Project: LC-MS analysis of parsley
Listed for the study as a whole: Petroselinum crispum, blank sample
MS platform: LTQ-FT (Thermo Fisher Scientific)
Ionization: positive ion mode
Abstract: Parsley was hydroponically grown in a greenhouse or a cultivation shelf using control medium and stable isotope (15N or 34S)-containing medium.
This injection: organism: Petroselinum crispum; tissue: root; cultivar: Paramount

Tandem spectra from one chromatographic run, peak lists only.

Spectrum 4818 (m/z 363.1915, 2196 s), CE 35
187.1280 (5)
234.0970 (98)
303.2027 (100)

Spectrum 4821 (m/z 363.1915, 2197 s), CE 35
187.1493 (5)
234.1334 (100)
235.2111 (28)
303.1614 (95)
304.2576 (38)

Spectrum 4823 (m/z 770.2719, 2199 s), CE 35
231.0588 (18)
248.9850 (7)
343.0900 (6)
357.0831 (5)
375.1259 (33)
392.9733 (57)
410.2469 (18)
410.9476 (100)
428.8008 (14)
590.7586 (24)

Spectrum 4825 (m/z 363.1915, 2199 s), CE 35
187.2124 (5)
234.1389 (100)
235.1445 (33)
303.2250 (85)
304.1655 (47)

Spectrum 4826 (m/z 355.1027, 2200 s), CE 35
162.9950 (100)
193.1071 (24)
231.1042 (4)
308.1255 (5)
313.3611 (6)
337.2458 (58)
345.6852 (14)

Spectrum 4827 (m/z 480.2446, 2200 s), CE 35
317.1349 (39)
318.2849 (72)
326.1493 (9)
341.2682 (8)
350.3453 (12)
392.0594 (7)
419.1463 (11)
421.9232 (9)
444.4106 (18)
462.3990 (100)

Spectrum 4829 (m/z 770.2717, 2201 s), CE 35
231.0438 (16)
249.0444 (5)
307.2899 (5)
357.1832 (5)
375.1114 (27)
392.9707 (60)
410.8619 (100)
429.0668 (23)
590.1351 (7)
590.8669 (19)

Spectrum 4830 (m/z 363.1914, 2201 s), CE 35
187.1464 (5)
234.1403 (100)
235.1431 (25)
303.2255 (93)
304.1732 (36)

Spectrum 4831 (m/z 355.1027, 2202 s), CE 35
162.9449 (100)
193.0828 (32)
231.1662 (7)
311.3165 (4)
337.0468 (35)

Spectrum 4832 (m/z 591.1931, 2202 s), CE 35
260.1632 (100)
393.3535 (33)
410.8201 (64)
429.2063 (76)
481.7786 (31)
537.2798 (54)
539.3028 (50)
545.4710 (45)
569.3437 (43)
573.4648 (70)

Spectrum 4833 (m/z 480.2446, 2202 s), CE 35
214.2465 (5)
317.1807 (35)
318.2377 (79)
422.0009 (7)
434.2784 (5)
436.1787 (7)
444.1799 (17)
462.3479 (100)
463.2166 (9)
471.0931 (10)

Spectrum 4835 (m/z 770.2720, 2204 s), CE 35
231.0148 (18)
248.9337 (8)
357.0987 (7)
375.0753 (41)
393.0165 (79)
410.4228 (28)
411.0272 (100)
428.9205 (25)
590.2617 (9)
590.8745 (18)

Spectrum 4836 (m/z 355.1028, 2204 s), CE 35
145.0733 (5)
163.0132 (100)
193.1048 (21)
313.3895 (9)
331.3624 (5)
337.1621 (74)

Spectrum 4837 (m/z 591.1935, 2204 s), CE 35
260.3265 (100)
261.0351 (28)
411.0444 (45)
429.1221 (28)
462.3551 (21)
476.2112 (18)
515.3578 (23)
545.1542 (30)
566.0109 (28)
573.2741 (65)

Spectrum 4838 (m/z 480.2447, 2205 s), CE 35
317.1806 (29)
318.1387 (56)
359.3421 (4)
418.2770 (7)
422.1602 (4)
426.3116 (4)
436.4311 (5)
449.4380 (5)
462.3708 (100)
463.3283 (4)

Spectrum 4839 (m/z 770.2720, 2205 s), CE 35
231.0696 (14)
357.0613 (9)
375.0404 (23)
392.9341 (62)
394.0004 (12)
410.3215 (10)
410.9513 (100)
411.9315 (15)
428.9324 (17)
590.9067 (21)

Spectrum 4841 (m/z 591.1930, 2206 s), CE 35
207.0806 (9)
260.1414 (100)
396.2288 (9)
410.9031 (27)
422.2299 (19)
425.3783 (8)
545.0097 (13)
554.8139 (12)
572.1599 (15)
573.3727 (47)

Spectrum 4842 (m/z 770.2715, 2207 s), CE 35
230.9591 (17)
248.9374 (6)
374.9700 (32)
392.9210 (50)
394.1075 (7)
410.8247 (100)
411.9450 (19)
428.8890 (21)
590.1673 (6)
590.8246 (19)

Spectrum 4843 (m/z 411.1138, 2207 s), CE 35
249.1557 (12)
289.2701 (15)
295.1325 (56)
336.2237 (13)
337.7287 (16)
346.7436 (22)
350.6530 (18)
382.7657 (13)
392.7565 (100)
393.3599 (47)

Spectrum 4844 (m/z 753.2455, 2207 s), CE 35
560.8528 (99)
591.4857 (31)
592.9758 (31)
621.1349 (100)
684.5777 (29)
717.5594 (44)
721.9045 (62)
734.2402 (95)
735.3832 (70)
737.8932 (33)

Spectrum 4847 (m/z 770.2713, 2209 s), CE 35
230.9045 (14)
357.0219 (9)
375.1041 (22)
392.9941 (47)
394.0784 (8)
410.3564 (20)
411.0049 (100)
412.0444 (10)
428.9965 (24)
590.8925 (25)

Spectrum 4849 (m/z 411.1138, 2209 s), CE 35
202.9832 (11)
231.0975 (25)
279.1803 (13)
295.0905 (46)
346.7663 (31)
365.0108 (12)
367.1619 (12)
392.3108 (35)
393.1628 (100)
401.9593 (17)

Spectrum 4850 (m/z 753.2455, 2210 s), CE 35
359.3221 (39)
576.8793 (100)
582.5646 (68)
603.3257 (64)
607.5184 (33)
623.3299 (65)
653.6130 (33)
686.6191 (39)
725.7435 (39)
735.5068 (67)

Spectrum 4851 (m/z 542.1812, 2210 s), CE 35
377.2328 (7)
395.2311 (15)
506.2449 (40)
524.1874 (100)

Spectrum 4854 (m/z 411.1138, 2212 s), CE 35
203.0782 (22)
295.0918 (50)
325.3536 (12)
337.2998 (11)
345.2116 (12)
346.6843 (60)
365.1762 (15)
392.3943 (41)
393.2385 (100)
402.2260 (36)

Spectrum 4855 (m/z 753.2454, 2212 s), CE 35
461.0677 (14)
525.1338 (29)
582.5328 (26)
583.4996 (24)
638.2904 (21)
672.0970 (44)
691.2568 (17)
697.6240 (22)
730.5610 (22)
735.2355 (100)

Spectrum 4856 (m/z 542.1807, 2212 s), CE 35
377.2335 (7)
395.2084 (7)
506.1951 (32)
524.1517 (100)

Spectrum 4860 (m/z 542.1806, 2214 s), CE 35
377.2705 (7)
395.2426 (9)
506.3053 (35)
524.0990 (100)

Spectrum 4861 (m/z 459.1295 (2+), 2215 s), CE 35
314.2728 (5)
327.0771 (100)
441.3783 (7)

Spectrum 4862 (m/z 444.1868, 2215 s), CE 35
155.0193 (34)
247.0542 (100)
249.1357 (34)
273.7905 (64)
355.2054 (34)
356.0936 (99)
394.8153 (46)
400.1400 (96)
419.0738 (50)
427.5114 (34)

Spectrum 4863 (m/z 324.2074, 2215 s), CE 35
268.0971 (100)

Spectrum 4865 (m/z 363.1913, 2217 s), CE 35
187.2008 (4)
234.1451 (99)
303.1959 (100)

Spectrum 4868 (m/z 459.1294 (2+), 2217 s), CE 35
327.1363 (100)
441.3715 (7)

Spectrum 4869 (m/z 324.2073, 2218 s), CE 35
268.1517 (100)

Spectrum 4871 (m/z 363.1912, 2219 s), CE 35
187.2415 (5)
234.1040 (99)
303.1736 (100)

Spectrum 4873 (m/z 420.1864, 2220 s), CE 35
132.8406 (6)
223.0690 (40)
240.9062 (22)
252.9247 (7)
258.0526 (9)
258.8605 (48)
270.9492 (20)
288.1283 (7)
294.9319 (100)
401.3640 (8)

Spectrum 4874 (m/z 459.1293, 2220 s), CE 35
314.1731 (5)
327.1900 (100)

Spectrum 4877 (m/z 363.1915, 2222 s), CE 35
187.0932 (5)
234.1357 (100)
303.1982 (100)

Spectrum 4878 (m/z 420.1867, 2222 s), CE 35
222.9086 (41)
240.9305 (18)
252.9457 (8)
258.2658 (10)
258.9632 (38)
270.8676 (19)
288.1272 (6)
294.8907 (100)
401.9827 (14)
402.7577 (23)

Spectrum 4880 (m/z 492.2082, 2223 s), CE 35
163.1538 (10)
294.2338 (10)
305.1596 (10)
330.2829 (100)
335.2931 (12)
345.1705 (20)
358.1804 (11)
446.1584 (12)
474.2121 (81)
475.3507 (14)

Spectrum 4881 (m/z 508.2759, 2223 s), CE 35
150.9810 (14)
259.0562 (18)
277.0679 (15)
282.9985 (36)
295.0320 (25)
333.2234 (83)
376.1168 (63)
438.3752 (13)
478.3008 (10)
490.1578 (100)

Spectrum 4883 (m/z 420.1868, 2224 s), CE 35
222.9689 (44)
252.8554 (6)
258.1024 (12)
258.9090 (41)
270.9162 (23)
294.8773 (100)
402.7828 (35)

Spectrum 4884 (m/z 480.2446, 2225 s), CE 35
209.9453 (19)
237.0385 (14)
318.1396 (68)
366.0248 (10)
390.1471 (13)
413.7869 (24)
425.1521 (15)
435.3497 (11)
444.6670 (11)
462.3519 (100)

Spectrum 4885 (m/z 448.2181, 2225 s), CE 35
223.1094 (29)
295.0298 (18)
318.9885 (15)
367.2071 (18)
395.0273 (52)
402.2585 (28)
412.4032 (37)
429.2230 (17)
430.3233 (100)
431.1054 (23)

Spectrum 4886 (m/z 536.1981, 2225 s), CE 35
180.9618 (27)
320.9777 (13)
339.0598 (38)
342.7407 (100)
343.3918 (7)
357.0334 (8)
500.2910 (6)
501.0458 (12)
518.2242 (24)
518.9007 (76)

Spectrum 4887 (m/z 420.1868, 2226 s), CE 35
222.9459 (32)
224.0009 (32)
240.9539 (27)
241.8690 (18)
258.7577 (52)
259.7981 (24)
271.8942 (34)
294.8679 (100)
295.9764 (65)
403.1183 (49)

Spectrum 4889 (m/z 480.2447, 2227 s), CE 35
255.1178 (8)
318.3400 (11)
347.1928 (7)
402.4284 (6)
422.3106 (9)
431.1001 (12)
462.3607 (100)
463.3715 (7)
470.9726 (8)
472.1647 (6)

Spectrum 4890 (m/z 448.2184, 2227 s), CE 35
233.9234 (16)
241.9762 (16)
286.2872 (16)
309.1688 (21)
316.0327 (39)
345.2784 (22)
399.4768 (17)
424.8619 (18)
430.4149 (100)
431.2500 (18)

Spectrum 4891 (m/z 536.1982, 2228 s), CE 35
162.9034 (10)
180.8993 (16)
265.2061 (6)
321.1183 (18)
338.9568 (38)
342.8506 (100)
356.9254 (6)
501.2255 (9)
517.5890 (19)
518.7086 (92)

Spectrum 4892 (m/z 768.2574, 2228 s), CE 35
230.9503 (18)
357.0846 (7)
375.1426 (26)
391.1900 (13)
392.9590 (68)
409.0737 (16)
410.3899 (17)
411.0259 (100)
426.8396 (19)
588.5483 (22)

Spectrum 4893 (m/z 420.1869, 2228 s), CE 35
222.9843 (39)
224.0298 (24)
241.8647 (18)
258.7893 (61)
259.9045 (25)
270.9732 (20)
294.8969 (100)
296.0621 (36)
402.8354 (54)
403.7828 (31)

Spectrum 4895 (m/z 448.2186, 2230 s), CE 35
238.2764 (17)
241.0536 (19)
319.2443 (36)
332.2752 (25)
367.2121 (21)
375.3115 (41)
382.2221 (26)
429.3503 (22)
430.2462 (100)
431.6658 (27)

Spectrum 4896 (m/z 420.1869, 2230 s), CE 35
223.1071 (41)
224.0464 (43)
240.9714 (29)
258.7438 (68)
270.9353 (26)
294.2974 (16)
294.9409 (100)
296.0488 (100)
402.3735 (33)
403.2879 (65)

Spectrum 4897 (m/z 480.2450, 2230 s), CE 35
238.9803 (11)
273.2081 (11)
318.2562 (20)
359.2651 (13)
405.3697 (13)
413.9357 (15)
444.1495 (12)
449.4602 (12)
462.4255 (100)
471.4521 (16)

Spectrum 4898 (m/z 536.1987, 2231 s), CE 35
162.9656 (13)
180.8617 (36)
320.7833 (27)
338.9639 (56)
342.2509 (22)
342.9783 (100)
356.8574 (19)
423.9821 (8)
517.2812 (11)
527.0335 (14)

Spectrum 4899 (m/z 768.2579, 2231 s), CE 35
231.0446 (14)
375.1021 (20)
391.1650 (9)
392.9900 (51)
408.4489 (5)
409.0720 (21)
410.8687 (100)
426.7471 (16)
588.2723 (9)
588.9857 (8)

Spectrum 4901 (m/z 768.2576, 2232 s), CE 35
230.9570 (17)
248.9986 (13)
374.8718 (31)
391.0452 (7)
392.9940 (82)
408.8605 (28)
410.4349 (39)
411.0374 (100)
426.8376 (23)
588.5925 (27)

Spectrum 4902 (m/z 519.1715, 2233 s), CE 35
196.7809 (13)
339.2965 (23)
387.2667 (49)
394.4216 (14)
395.0640 (19)
439.8113 (27)
448.5341 (16)
483.1399 (23)
489.3405 (18)
501.2127 (100)

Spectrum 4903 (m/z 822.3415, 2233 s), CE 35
256.8971 (41)
620.5138 (36)
639.9103 (21)
659.2357 (78)
662.5599 (23)
686.1949 (100)
709.9753 (26)
721.1558 (51)
786.1826 (23)
804.3702 (55)

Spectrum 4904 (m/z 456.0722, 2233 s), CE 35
247.9697 (5)
318.0799 (10)
365.9658 (4)
382.4232 (4)
411.4223 (10)
426.1175 (100)
437.2912 (7)
438.4795 (11)
447.5231 (6)

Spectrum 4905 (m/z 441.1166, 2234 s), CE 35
309.0507 (48)
319.7418 (6)
396.6861 (6)
405.1554 (12)
424.2654 (100)
432.4725 (9)

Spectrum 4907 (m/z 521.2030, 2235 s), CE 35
236.2439 (19)
311.2239 (25)
341.2754 (26)
358.8495 (17)
383.3106 (38)
399.9673 (24)
449.2138 (30)
458.4532 (25)
484.8049 (14)
503.0087 (100)

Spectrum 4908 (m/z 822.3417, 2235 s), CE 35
260.0854 (43)
333.3342 (54)
614.4960 (44)
620.6539 (100)
659.3050 (97)
660.0182 (43)
675.0242 (61)
746.5250 (35)
804.4111 (63)
811.9315 (78)

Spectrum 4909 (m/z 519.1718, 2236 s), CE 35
246.8490 (26)
253.1115 (96)
282.1425 (22)
335.3630 (25)
336.1838 (27)
356.3197 (22)
387.2787 (100)
461.1157 (25)
500.7139 (99)
501.3687 (59)

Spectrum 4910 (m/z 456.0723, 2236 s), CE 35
318.2084 (5)
323.2921 (8)
324.1745 (14)
329.9801 (8)
347.9309 (7)
382.3534 (5)
411.1950 (7)
426.0927 (100)
437.3083 (6)
447.3050 (5)

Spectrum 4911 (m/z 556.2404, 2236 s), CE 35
234.1993 (27)
305.2101 (98)
306.2871 (18)
311.2690 (15)
323.2630 (14)
341.0530 (50)
520.2536 (23)
521.0500 (100)
537.3703 (64)
538.3452 (28)

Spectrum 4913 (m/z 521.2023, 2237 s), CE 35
161.1642 (11)
163.0304 (9)
204.0236 (10)
323.1574 (36)
329.3240 (14)
348.2147 (19)
358.8439 (13)
461.8847 (9)
477.2192 (13)
503.3774 (100)

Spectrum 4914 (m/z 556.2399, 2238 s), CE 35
234.1926 (17)
235.0411 (9)
305.2811 (60)
311.2108 (13)
323.1511 (17)
341.1678 (44)
359.1013 (18)
520.8732 (100)
537.3984 (39)
538.4202 (22)

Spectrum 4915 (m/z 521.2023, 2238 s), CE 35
160.8568 (17)
162.9977 (30)
179.1761 (15)
312.2899 (15)
342.2110 (56)
342.8783 (100)
360.1595 (22)
436.3048 (26)
504.2547 (90)
513.0490 (19)

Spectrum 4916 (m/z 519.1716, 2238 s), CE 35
217.1600 (18)
251.2588 (15)
271.1007 (43)
387.2792 (47)
401.2723 (21)
476.2770 (15)
483.5415 (15)
501.1932 (100)
502.4728 (16)
509.9471 (16)

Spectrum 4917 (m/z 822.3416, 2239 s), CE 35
364.2059 (35)
444.1846 (29)
468.5234 (29)
543.3246 (29)
730.2342 (27)
746.6151 (100)
760.4883 (45)
761.4871 (69)
787.5412 (42)
804.4759 (29)

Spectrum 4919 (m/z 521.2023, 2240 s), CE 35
163.0594 (37)
311.1687 (43)
320.2851 (19)
323.1357 (25)
341.2883 (60)
359.2660 (55)
433.2371 (30)
435.4067 (19)
455.4060 (21)
503.2697 (100)

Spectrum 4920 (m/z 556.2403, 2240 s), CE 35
234.1113 (29)
305.2716 (64)
311.0765 (10)
323.1160 (27)
341.1209 (85)
358.8444 (15)
520.5176 (47)
521.1382 (100)
537.4182 (44)
538.4065 (20)

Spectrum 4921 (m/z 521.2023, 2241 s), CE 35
163.0879 (11)
273.1597 (14)
309.3065 (15)
340.1481 (11)
342.2019 (44)
342.9788 (47)
359.9720 (28)
389.7027 (18)
486.2853 (11)
504.3220 (100)

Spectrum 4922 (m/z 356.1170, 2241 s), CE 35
274.7177 (5)
292.2011 (6)
312.3321 (8)
314.8151 (4)
320.0685 (8)
338.1503 (100)
338.9456 (8)
346.7979 (6)

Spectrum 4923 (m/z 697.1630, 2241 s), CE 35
287.0885 (100)
329.1876 (6)
449.1852 (62)
517.2776 (7)
535.1810 (21)

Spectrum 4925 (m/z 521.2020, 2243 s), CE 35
163.0040 (21)
181.1557 (22)
312.1757 (34)
315.9645 (14)
324.1836 (21)
325.1487 (13)
342.1623 (45)
342.8105 (100)
504.2321 (79)
513.8278 (13)

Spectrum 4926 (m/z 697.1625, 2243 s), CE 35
287.1600 (100)
329.2200 (8)
449.1747 (64)
517.2701 (7)
535.0527 (19)

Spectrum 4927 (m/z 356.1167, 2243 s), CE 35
264.2859 (9)
311.2717 (6)
314.6607 (6)
332.9025 (7)
337.2013 (9)
338.2324 (100)

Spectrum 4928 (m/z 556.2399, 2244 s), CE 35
305.2251 (11)
306.3433 (9)
311.2141 (9)
341.1627 (28)
342.0367 (10)
381.1422 (100)
520.9088 (81)
522.0546 (46)
538.3515 (12)
539.1169 (10)

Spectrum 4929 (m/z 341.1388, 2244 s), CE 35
136.9945 (24)
161.0285 (8)
175.0820 (8)
187.0396 (4)
217.1660 (6)
271.1558 (13)
291.1825 (25)
309.1541 (9)
311.1381 (24)
323.1483 (100)

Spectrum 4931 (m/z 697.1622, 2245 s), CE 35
287.1628 (100)
329.2168 (6)
449.1875 (60)
517.2448 (6)
535.1049 (26)

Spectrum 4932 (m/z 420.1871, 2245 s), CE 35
150.0380 (8)
223.1067 (37)
240.7752 (26)
258.7614 (65)
270.8949 (25)
294.3515 (10)
295.0056 (100)
376.1447 (7)
402.2336 (24)
402.9276 (25)

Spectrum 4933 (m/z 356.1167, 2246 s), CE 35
320.2020 (18)
338.1328 (100)

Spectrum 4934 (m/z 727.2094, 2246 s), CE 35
271.1040 (49)
433.1424 (100)
565.2274 (5)
595.1503 (88)

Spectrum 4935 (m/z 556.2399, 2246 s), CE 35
306.1109 (15)
341.1131 (56)
342.1660 (14)
358.9675 (23)
381.1931 (41)
503.1638 (13)
520.2519 (17)
520.9503 (100)
522.0372 (44)
538.3339 (27)

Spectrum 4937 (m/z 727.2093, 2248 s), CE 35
271.1597 (51)
433.1306 (100)
565.2983 (6)
595.1181 (80)

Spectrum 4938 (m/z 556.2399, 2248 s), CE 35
305.2480 (11)
323.1015 (15)
341.0641 (50)
342.1282 (20)
358.9290 (18)
381.1509 (39)
520.9182 (100)
522.0209 (45)
538.3126 (17)
539.3207 (17)

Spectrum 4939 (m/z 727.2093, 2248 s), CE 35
271.1046 (45)
433.1279 (100)
434.1443 (8)
565.1877 (5)
595.1406 (85)
596.2180 (11)

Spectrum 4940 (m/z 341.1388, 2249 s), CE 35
136.9735 (21)
161.0814 (8)
175.0268 (7)
187.0761 (6)
217.1107 (10)
271.0950 (13)
291.1366 (20)
309.2235 (8)
311.1248 (22)
323.1155 (100)

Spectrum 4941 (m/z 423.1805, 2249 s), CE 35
293.1754 (100)
361.3860 (4)
377.3036 (4)
405.2697 (46)
414.1316 (6)

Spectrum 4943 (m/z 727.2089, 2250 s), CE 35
271.0952 (51)
433.1558 (100)
565.1729 (5)
595.1053 (82)

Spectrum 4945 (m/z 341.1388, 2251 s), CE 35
136.9267 (23)
161.0239 (7)
175.0624 (8)
187.0939 (5)
217.0473 (8)
271.1734 (12)
291.1810 (23)
309.2415 (7)
311.1393 (24)
323.1555 (100)

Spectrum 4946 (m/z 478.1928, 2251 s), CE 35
144.8643 (6)
162.8539 (24)
187.9887 (5)
284.9207 (13)
303.1249 (11)
320.8413 (100)
338.8711 (52)
460.3710 (32)
461.2372 (6)
469.3803 (7)

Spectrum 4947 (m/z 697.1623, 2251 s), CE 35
287.0955 (100)
288.1057 (18)
329.0917 (6)
449.1075 (62)
450.1755 (15)
517.1915 (6)
535.1245 (23)
536.1063 (7)

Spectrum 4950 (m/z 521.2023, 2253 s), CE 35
161.1219 (12)
162.9531 (11)
275.2354 (13)
313.1396 (23)
323.0243 (11)
324.2307 (20)
341.2493 (11)
403.1427 (11)
488.9777 (36)
505.1434 (100)

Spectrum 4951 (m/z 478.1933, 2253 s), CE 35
162.9069 (30)
285.1870 (9)
302.2276 (8)
303.2626 (4)
320.8165 (100)
331.2391 (6)
338.8397 (97)
364.0395 (6)
460.2988 (41)
460.9188 (8)

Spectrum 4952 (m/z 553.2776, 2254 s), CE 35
176.9856 (9)
234.2129 (100)
303.2747 (76)
507.3199 (53)

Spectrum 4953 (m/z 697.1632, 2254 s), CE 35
287.1224 (100)
288.1427 (14)
329.2349 (8)
449.1132 (63)
450.1977 (13)
517.2201 (8)
535.1046 (26)
536.1692 (6)

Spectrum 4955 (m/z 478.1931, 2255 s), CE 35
144.9803 (8)
162.9300 (20)
187.9891 (7)
281.2057 (6)
320.8709 (100)
338.3631 (10)
339.0333 (50)
416.1158 (7)
433.8611 (5)
460.2736 (13)
